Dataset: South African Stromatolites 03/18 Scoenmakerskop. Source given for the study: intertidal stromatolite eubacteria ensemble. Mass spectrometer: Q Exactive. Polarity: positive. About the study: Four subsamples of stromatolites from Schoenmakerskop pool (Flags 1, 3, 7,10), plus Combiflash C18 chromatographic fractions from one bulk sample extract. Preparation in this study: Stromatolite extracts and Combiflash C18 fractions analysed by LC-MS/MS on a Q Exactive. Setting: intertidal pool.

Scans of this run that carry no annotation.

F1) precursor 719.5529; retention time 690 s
```text
719.554 | 999
181.095 | 165
477.334 | 162
227.101 | 52
84.081 | 40
182.079 | 27
232.222 | 22
269.312 | 18
97.993 | 17
```

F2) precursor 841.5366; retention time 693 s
```text
841.542 | 999
559.290 | 231
533.268 | 217
279.045 | 97
104.992 | 75
327.228 | 69
585.297 | 64
340.290 | 62
160.982 | 61
91.901 | 50
91.906 | 45
132.988 | 45
86.026 | 43
315.670 | 43
```

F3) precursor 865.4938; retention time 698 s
```text
583.252 | 999
609.264 | 604
329.029 | 548
270.987 | 265
604.541 | 254
339.291 | 205
340.295 | 123
95.085 | 119
288.998 | 118
577.877 | 111
321.702 | 105
```

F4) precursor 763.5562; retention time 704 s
```text
763.557 | 999
481.302 | 577
101.071 | 133
463.292 | 52
191.041 | 50
464.275 | 46
173.030 | 45
174.015 | 32
104.008 | 30
419.302 | 25
437.315 | 16
353.241 | 15
327.227 | 15
411.297 | 14
```

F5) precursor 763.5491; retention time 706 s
```text
101.071 | 999
763.557 | 979
481.302 | 512
173.030 | 50
463.290 | 42
191.040 | 38
464.276 | 28
174.014 | 26
437.313 | 21
327.228 | 20
217.020 | 15
104.009 | 13
419.300 | 12
91.904 | 10
```

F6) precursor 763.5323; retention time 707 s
```text
101.071 | 999
481.301 | 235
191.040 | 24
173.029 | 22
463.289 | 19
91.903 | 17
327.228 | 13
```

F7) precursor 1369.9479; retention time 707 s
```text
495.266 | 999
664.458 | 731
663.455 | 703
439.204 | 567
496.269 | 556
551.328 | 529
607.392 | 496
608.396 | 431
552.330 | 300
383.142 | 249
440.207 | 236
384.146 | 89
327.079 | 79
730.565 | 30
```

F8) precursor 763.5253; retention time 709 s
```text
101.071 | 999
481.302 | 213
463.291 | 26
191.040 | 24
91.906 | 21
173.030 | 20
174.014 | 18
100.112 | 16
432.151 | 11
```

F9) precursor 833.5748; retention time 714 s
```text
833.577 | 999
537.303 | 183
551.320 | 126
91.905 | 76
253.277 | 51
173.973 | 45
155.081 | 39
102.056 | 39
```

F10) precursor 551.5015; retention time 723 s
```text
551.501 | 999
129.102 | 76
171.853 | 26
276.239 | 25
483.029 | 24
424.116 | 24
```

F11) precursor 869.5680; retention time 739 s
```text
869.571 | 999
643.531 | 246
559.286 | 214
587.315 | 209
104.992 | 96
279.047 | 88
355.258 | 86
116.992 | 86
805.242 | 62
160.982 | 59
327.224 | 53
815.079 | 51
541.273 | 50
733.541 | 48
```

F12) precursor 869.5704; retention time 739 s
```text
869.573 | 999
559.287 | 364
643.532 | 240
279.047 | 212
587.316 | 199
160.983 | 146
104.993 | 119
355.256 | 71
327.229 | 66
718.759 | 56
830.985 | 56
416.223 | 53
159.003 | 53
132.987 | 47
```

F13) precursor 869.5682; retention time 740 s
```text
869.572 | 999
559.287 | 340
643.531 | 211
587.316 | 200
355.258 | 112
104.992 | 105
327.229 | 96
160.982 | 85
116.993 | 61
285.071 | 50
168.823 | 44
139.134 | 41
372.190 | 40
279.046 | 38
```

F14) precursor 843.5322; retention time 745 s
```text
617.511 | 999
559.285 | 297
561.300 | 190
81.070 | 150
632.571 | 136
379.283 | 121
327.223 | 118
579.290 | 108
341.308 | 101
195.993 | 97
439.151 | 97
211.270 | 96
428.117 | 94
152.052 | 92
```

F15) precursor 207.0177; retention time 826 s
```text
115.964 | 999
133.975 | 315
184.002 | 142
156.991 | 97
165.991 | 84
116.972 | 66
165.114 | 25
207.018 | 19
155.975 | 18
138.980 | 17
84.946 | 16
148.087 | 15
153.959 | 12
142.975 | 12
```
